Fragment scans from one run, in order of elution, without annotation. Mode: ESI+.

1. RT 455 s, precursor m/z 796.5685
207.9795 14 | 361.3221 100 | 367.2758 20 | 398.3893 47 | 399.3163 86 | 405.3826 21 | 463.3334 11 | 493.3619 26 | 512.3799 11 | 513.3082 29 | 605.6937 23 | 621.3497 12 | 641.6984 11 | 654.7462 10 | 698.7180 21 | 711.0085 27 | 711.6981 15 | 726.0869 11 | 736.9641 24 | 737.6713 12 | 769.3542 13 | 778.4712 53

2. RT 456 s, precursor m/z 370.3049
181.0966 5 | 220.2109 9 | 226.2355 6 | 237.2031 5 | 239.2250 9 | 241.2305 5 | 251.2061 5 | 253.3078 7 | 269.1955 5 | 286.2136 6 | 295.1599 7 | 297.2563 9 | 311.2551 6 | 313.2801 9 | 325.4043 7 | 327.1771 8 | 332.3014 13 | 334.2704 100 | 335.2975 14 | 352.2510 34 | 353.3055 24 | 355.1990 27

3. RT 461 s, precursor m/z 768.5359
357.2646 6 | 363.9436 9 | 376.3634 29 | 393.3505 50 | 395.0085 5 | 454.0460 5 | 465.3773 40 | 485.2524 39 | 586.2164 8 | 650.4601 7 | 658.3845 17 | 668.6281 25 | 670.6309 11 | 709.8484 12 | 724.4544 4 | 730.2435 9 | 750.2051 12 | 751.6097 100

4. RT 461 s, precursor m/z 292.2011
170.1262 7 | 177.1713 6 | 184.1272 6 | 209.1894 53 | 210.1627 15 | 222.1941 6 | 257.2523 21 | 274.2066 47 | 275.3027 100

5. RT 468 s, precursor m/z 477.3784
102.0442 100 | 376.3776 39 | 377.3787 17 | 378.2901 22 | 421.2754 18 | 459.2283 7

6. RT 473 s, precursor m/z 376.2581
209.0663 11 | 292.2484 8 | 293.2083 100 | 302.1476 40 | 358.2486 58 | 359.3878 6

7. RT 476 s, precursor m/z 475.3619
100.1117 51 | 363.1712 14 | 376.2590 100 | 475.3613 12

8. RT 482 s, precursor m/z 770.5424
207.9787 26 | 338.9246 23 | 345.3401 30 | 448.3844 16 | 454.3694 21 | 457.0356 16 | 464.0784 50 | 465.1995 40 | 466.3276 89 | 485.2572 83 | 536.9564 19 | 563.5250 64 | 587.0920 27 | 625.0106 22 | 629.4352 25 | 683.2543 47 | 686.1793 17 | 710.2990 16 | 714.2267 32 | 748.8799 31 | 753.0790 100 | 754.6286 17

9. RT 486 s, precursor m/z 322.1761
117.9667 7 | 125.0186 15 | 164.1710 8 | 171.1267 18 | 172.1818 11 | 175.1405 8 | 176.1916 20 | 192.1323 7 | 201.2130 10 | 208.0818 11 | 219.0869 6 | 240.2051 5 | 241.2524 9 | 245.2574 9 | 248.2577 6 | 250.2438 10 | 266.1901 23 | 267.2625 9 | 277.3064 12 | 281.1016 7 | 304.2527 96 | 305.2958 100

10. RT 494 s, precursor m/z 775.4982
398.2404 58 | 399.2439 100 | 400.2467 60

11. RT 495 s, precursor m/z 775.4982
398.3046 62 | 399.2993 100 | 400.3154 60

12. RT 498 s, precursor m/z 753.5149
151.1229 4 | 258.8181 4 | 376.2592 63 | 377.2623 100 | 378.2648 59

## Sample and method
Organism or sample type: Homo sapiens
MS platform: LTQ Orbitrap Velos
Preparation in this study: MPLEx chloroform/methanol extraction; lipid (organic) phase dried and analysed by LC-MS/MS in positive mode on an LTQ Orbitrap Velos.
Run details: treatment: MERS-CoV delta4b mutant infection; method: lipidomics, positive mode; time: 12 hours; material: Calu-3 2B4 cells
Study: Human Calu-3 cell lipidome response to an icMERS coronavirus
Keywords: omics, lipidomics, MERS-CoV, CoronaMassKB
